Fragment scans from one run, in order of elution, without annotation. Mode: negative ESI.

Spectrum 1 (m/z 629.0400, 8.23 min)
[60.926]=1.7
[79.956]=3.3
[80.964]=1.2
[362.238]=100.0
[363.241]=17.5
[609.030]=1.3
[629.039]=35.9

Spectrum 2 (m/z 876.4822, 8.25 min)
[78.958]=16.3
[183.175]=10.2
[215.863]=100.0
[301.219]=15.9
[327.234]=16.2

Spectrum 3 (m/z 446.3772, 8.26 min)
[60.926]=1.7
[60.929]=1.8
[111.916]=0.9
[162.839]=9.3
[162.873]=0.8
[163.076]=26.0
[237.870]=0.9
[301.706]=1.7
[426.993]=1.3
[446.377]=100.0

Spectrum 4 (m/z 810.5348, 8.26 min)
[59.013]=28.2
[60.923]=32.5
[60.926]=16.7
[70.020]=12.5
[78.958]=52.9
[88.098]=12.3
[112.121]=14.2
[140.011]=44.5
[177.864]=14.5
[196.037]=24.5
[217.014]=15.7
[257.229]=15.9
[263.202]=18.2
[265.217]=100.0
[277.217]=71.3
[279.235]=21.2
[283.244]=23.3
[284.247]=20.9
[301.218]=55.5
[301.711]=28.1
[302.221]=65.6
[327.233]=32.0
[328.197]=15.3
[328.239]=43.8
[329.241]=24.9
[604.989]=14.4
[635.550]=14.0
[652.002]=12.5
[702.194]=30.0

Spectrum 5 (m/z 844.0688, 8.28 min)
[60.928]=100.0
[118.040]=32.7
[154.000]=39.0
[301.710]=57.2
[474.109]=38.9
[655.450]=36.8
[702.135]=65.5
[708.137]=38.0
[777.742]=43.9

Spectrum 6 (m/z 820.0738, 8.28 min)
[78.052]=13.8
[79.927]=14.9
[81.997]=15.0
[219.008]=52.8
[219.034]=24.4
[262.796]=18.4
[344.659]=18.2
[541.631]=19.7
[820.078]=100.0

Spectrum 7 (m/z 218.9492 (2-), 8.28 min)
[60.920]=12.9
[129.866]=13.2
[132.990]=11.1
[142.898]=13.7
[154.993]=9.1
[157.884]=8.6
[159.894]=8.6
[160.841]=74.8
[170.987]=21.8
[174.990]=80.0
[175.037]=19.0
[178.992]=46.2
[179.008]=9.2
[190.992]=23.8
[198.982]=46.7
[199.000]=47.6
[201.835]=22.8
[215.081]=100.0
[215.107]=23.1
[229.717]=7.1

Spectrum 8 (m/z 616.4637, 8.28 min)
[60.918]=10.4
[215.079]=56.2
[287.264]=3.4
[350.238]=100.0
[616.462]=18.6

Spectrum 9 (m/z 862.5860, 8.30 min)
[60.923]=63.4
[60.927]=72.6
[108.129]=35.3
[213.015]=100.0
[473.113]=41.6
[499.437]=36.8
[567.982]=41.7
[698.017]=47.7
[702.003]=53.8

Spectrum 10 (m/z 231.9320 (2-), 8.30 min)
[66.368]=2.9
[72.473]=2.5
[84.938]=22.8
[85.945]=8.4
[99.925]=92.5
[100.933]=33.3
[101.940]=4.0
[113.941]=10.3
[115.920]=59.2
[116.928]=54.3
[118.548]=2.9
[127.869]=30.3
[129.936]=30.4
[141.936]=7.7
[142.944]=36.1
[143.951]=46.1
[144.923]=24.9
[147.946]=16.8
[157.931]=14.8
[158.561]=2.9
[159.042]=6.4
[159.859]=4.8
[160.045]=4.8
[168.070]=6.7
[175.941]=100.0
[181.897]=7.7
[186.934]=48.7
[187.942]=61.1
[218.666]=9.1
[218.693]=6.8
[218.923]=8.4

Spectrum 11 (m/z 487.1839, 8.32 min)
[58.029]=3.2
[60.927]=9.2
[73.040]=74.2
[85.040]=7.8
[106.097]=3.5
[131.898]=3.2
[173.058]=11.0
[259.107]=100.0
[267.941]=3.9
[426.992]=3.5
[446.997]=3.2
[452.269]=3.2
[466.985]=4.3
[487.183]=61.1

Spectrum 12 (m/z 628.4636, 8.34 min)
[60.928]=2.6
[79.956]=1.7
[287.779]=1.0
[362.238]=100.0
[363.240]=1.3
[628.465]=11.5

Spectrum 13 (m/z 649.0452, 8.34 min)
[51.041]=1.3
[60.927]=3.1
[79.114]=1.3
[199.171]=1.8
[213.015]=2.4
[277.703]=1.5
[303.852]=1.5
[347.013]=2.5
[367.018]=1.9
[387.023]=1.9
[435.022]=21.0
[436.034]=1.4
[447.478]=1.3
[521.023]=2.0
[580.050]=3.3
[629.039]=4.1
[649.046]=100.0

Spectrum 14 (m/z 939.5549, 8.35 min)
[69.002]=53.8
[116.839]=64.9
[301.716]=90.3
[327.231]=79.8
[703.508]=100.0
[867.009]=70.8

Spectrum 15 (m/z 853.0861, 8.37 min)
[60.926]=62.3
[78.958]=57.5
[168.980]=40.1
[204.082]=33.5
[247.809]=38.2
[277.219]=96.1
[307.755]=42.8
[701.293]=76.7
[853.081]=100.0

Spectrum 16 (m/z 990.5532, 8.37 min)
[112.985]=100.0
[156.828]=15.9
[203.937]=14.9
[219.021]=70.1
[376.330]=16.3
[756.654]=16.7
[779.044]=18.8
[942.766]=17.5

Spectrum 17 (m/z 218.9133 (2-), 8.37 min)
[55.526]=7.1
[60.577]=8.4
[74.453]=7.8
[100.870]=7.4
[109.316]=7.6
[113.431]=7.5
[129.866]=10.4
[132.990]=16.7
[135.113]=8.9
[142.898]=9.0
[152.996]=9.8
[154.991]=9.0
[157.885]=9.7
[158.892]=24.5
[159.893]=11.9
[160.841]=41.4
[170.988]=38.9
[171.003]=10.2
[174.989]=100.0
[175.037]=19.5
[178.993]=57.8
[190.992]=21.4
[198.983]=45.4
[198.999]=59.6
[199.016]=12.1
[201.834]=14.8

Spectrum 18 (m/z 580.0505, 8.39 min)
[60.928]=2.2
[367.035]=7.8
[491.044]=1.1
[491.483]=0.9
[521.487]=0.9
[540.038]=1.2
[559.035]=1.6
[560.046]=2.0
[580.050]=100.0

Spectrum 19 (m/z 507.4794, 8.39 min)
[54.967]=1.2
[60.927]=2.6
[90.045]=1.2
[151.177]=1.1
[484.155]=1.1
[507.479]=100.0

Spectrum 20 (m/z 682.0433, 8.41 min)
[59.072]=4.9
[60.921]=5.3
[60.924]=10.6
[143.011]=20.8
[213.014]=43.8
[215.083]=77.1
[229.011]=6.6
[231.027]=5.1
[239.012]=6.3
[335.759]=5.3
[433.204]=5.7
[453.034]=100.0
[453.106]=5.8
[650.055]=11.8
[682.042]=55.1

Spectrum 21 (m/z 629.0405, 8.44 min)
[60.929]=4.1
[75.058]=1.4
[85.901]=1.4
[165.110]=1.6
[221.848]=1.6
[362.238]=23.9
[363.242]=4.5
[426.242]=1.8
[629.040]=100.0

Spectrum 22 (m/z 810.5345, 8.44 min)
[60.928]=73.1
[79.050]=24.4
[120.004]=25.0
[148.100]=27.3
[265.218]=47.1
[267.235]=100.0
[275.203]=95.0
[277.218]=50.2
[301.709]=52.4
[365.273]=39.0
[702.797]=42.2
[702.911]=31.0

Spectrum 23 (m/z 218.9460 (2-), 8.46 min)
[51.903]=10.1
[60.926]=21.9
[60.929]=10.7
[72.642]=10.9
[83.049]=10.2
[83.504]=9.4
[89.127]=8.8
[103.733]=11.3
[124.588]=9.4
[129.866]=12.2
[132.990]=25.8
[135.024]=12.2
[142.993]=14.9
[143.898]=10.7
[154.993]=12.2
[158.893]=13.3
[160.842]=61.2
[170.988]=32.6
[174.990]=100.0
[175.037]=23.6
[178.992]=69.4
[182.798]=10.0
[190.993]=38.3
[198.982]=52.5
[199.000]=57.4
[201.835]=21.0
[209.415]=9.8

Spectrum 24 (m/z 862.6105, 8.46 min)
[60.928]=98.9
[213.014]=100.0
[218.898]=41.7
[251.261]=48.6
[436.787]=40.8
[701.599]=69.2

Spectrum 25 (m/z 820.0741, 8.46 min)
[60.924]=39.4
[101.140]=16.3
[244.071]=16.9
[281.249]=29.6
[480.855]=17.2
[628.990]=19.9
[701.554]=31.4
[701.674]=21.0
[820.074]=100.0

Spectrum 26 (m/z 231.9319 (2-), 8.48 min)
[60.744]=6.8
[64.196]=3.0
[84.938]=21.4
[85.945]=7.8
[99.925]=84.2
[100.926]=4.4
[100.933]=33.0
[101.940]=3.6
[113.940]=10.5
[115.920]=58.1
[116.928]=42.7
[127.870]=23.2
[128.928]=4.9
[129.936]=31.0
[141.935]=5.3
[142.944]=36.6
[143.952]=43.3
[144.923]=22.9
[147.946]=15.8
[157.931]=12.9
[159.042]=6.1
[159.860]=5.1
[160.045]=6.0
[175.942]=100.0
[181.897]=5.2
[186.934]=56.6
[187.942]=60.9
[215.962]=6.6
[215.987]=27.9
[218.923]=10.5

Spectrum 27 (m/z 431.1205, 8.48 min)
[57.008]=3.6
[57.907]=2.3
[143.049]=3.1
[171.055]=7.3
[173.058]=47.9
[175.042]=2.4
[187.099]=2.8
[199.037]=62.2
[204.988]=2.5
[211.069]=2.8
[215.951]=3.1
[215.976]=24.0
[231.009]=4.2
[231.075]=100.0
[231.101]=5.4
[370.991]=5.2
[390.991]=5.4
[411.005]=12.3
[421.656]=2.4
[431.120]=18.4

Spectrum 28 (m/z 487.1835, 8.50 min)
[60.929]=6.2
[73.040]=77.4
[85.040]=8.4
[173.058]=11.0
[214.849]=3.4
[259.107]=100.0
[301.114]=3.7
[426.988]=6.4
[448.166]=4.0
[466.997]=3.9
[487.185]=69.1

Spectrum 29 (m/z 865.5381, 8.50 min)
[60.925]=41.7
[61.987]=100.0
[76.090]=17.2
[125.970]=21.2
[138.008]=18.6
[214.019]=27.0
[311.349]=19.2
[337.992]=18.7
[586.797]=20.3
[701.716]=31.7

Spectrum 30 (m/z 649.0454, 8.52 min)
[60.927]=2.9
[60.930]=2.3
[146.004]=1.8
[212.916]=1.9
[213.015]=2.6
[322.161]=2.1
[327.006]=1.7
[367.020]=1.8
[435.022]=20.3
[580.055]=2.4
[629.038]=3.5
[639.647]=1.9
[649.046]=100.0

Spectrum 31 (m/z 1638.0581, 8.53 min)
[157.138]=15.7
[283.242]=47.9
[327.234]=100.0
[396.800]=19.3
[555.659]=18.1
[712.271]=50.9
[834.506]=19.5
[958.408]=21.8

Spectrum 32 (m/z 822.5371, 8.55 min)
[57.004]=8.4
[60.928]=26.9
[78.958]=17.3
[227.202]=100.0
[253.218]=32.7
[277.218]=36.8
[283.244]=22.5
[301.217]=27.8
[315.233]=30.4
[322.258]=9.6
[327.235]=48.2
[382.320]=10.0
[702.357]=20.8

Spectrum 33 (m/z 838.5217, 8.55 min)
[60.928]=60.7
[78.958]=53.8
[117.857]=23.6
[168.043]=27.8
[224.070]=23.7
[279.233]=98.9
[283.244]=46.6
[301.219]=92.2
[301.710]=33.9
[303.235]=100.0
[327.235]=61.4
[417.790]=24.1
[702.660]=40.6

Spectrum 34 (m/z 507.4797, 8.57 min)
[60.935]=2.4
[78.958]=1.2
[240.197]=1.0
[331.881]=1.0
[343.794]=1.0
[507.479]=100.0

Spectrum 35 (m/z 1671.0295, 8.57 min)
[115.555]=8.2
[143.902]=10.4
[187.411]=9.0
[196.037]=11.5
[283.244]=53.4
[318.734]=10.5
[327.234]=100.0
[328.234]=25.0
[508.729]=10.2
[702.394]=21.3
[1349.900]=11.0

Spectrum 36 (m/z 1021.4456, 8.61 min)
[78.958]=68.8
[95.926]=13.4
[196.037]=52.7
[280.977]=20.6
[308.970]=17.4
[543.186]=34.8
[573.197]=100.0
[606.844]=13.0
[711.691]=24.5
[711.832]=26.9
[872.738]=13.2

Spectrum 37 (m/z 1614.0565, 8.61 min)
[140.011]=11.7
[155.946]=5.8
[196.037]=11.0
[213.912]=6.1
[215.340]=57.1
[215.367]=21.6
[220.040]=6.3
[229.197]=8.2
[283.244]=50.2
[301.652]=11.4
[327.192]=8.2
[327.233]=100.0
[524.282]=11.7
[834.508]=9.2
[836.089]=6.1

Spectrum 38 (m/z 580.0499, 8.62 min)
[59.013]=1.8
[60.936]=1.7
[78.958]=0.7
[367.036]=8.9
[491.046]=1.9
[540.034]=0.9
[559.038]=1.4
[560.043]=2.7
[580.050]=100.0

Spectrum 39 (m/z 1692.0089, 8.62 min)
[140.011]=14.4
[161.603]=7.1
[196.038]=14.9
[229.195]=8.6
[255.230]=7.9
[283.244]=43.4
[301.654]=30.6
[327.234]=100.0
[487.816]=8.6
[697.458]=7.5
[712.369]=29.6
[834.509]=15.1
[912.001]=7.7
[1230.323]=7.6

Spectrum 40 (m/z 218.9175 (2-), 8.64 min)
[50.433]=9.3
[55.119]=11.6
[56.180]=9.2
[60.926]=12.6
[60.930]=21.7
[71.111]=12.1
[77.537]=10.7
[131.359]=9.8
[132.990]=19.2
[135.922]=10.0
[158.892]=18.9
[159.893]=18.6
[160.841]=22.8
[170.988]=49.8
[174.990]=100.0
[175.037]=22.7
[178.993]=55.3
[179.009]=14.7
[190.993]=26.5
[198.982]=59.4
[199.000]=66.0
[199.018]=16.3
[238.494]=12.3

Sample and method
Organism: Danio rerio
Mass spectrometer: Thermo Q Exactive HF-X Orbitrap
Sample: material: muscle; genotype: wild type; time: 4 weeks; method: reversed phase C18, positive/negative switching, lipidomics; chromatography: Reversed phase; ACQUITY UPLC BEH C18 (100 x 2.1mm,1.7um)
Project: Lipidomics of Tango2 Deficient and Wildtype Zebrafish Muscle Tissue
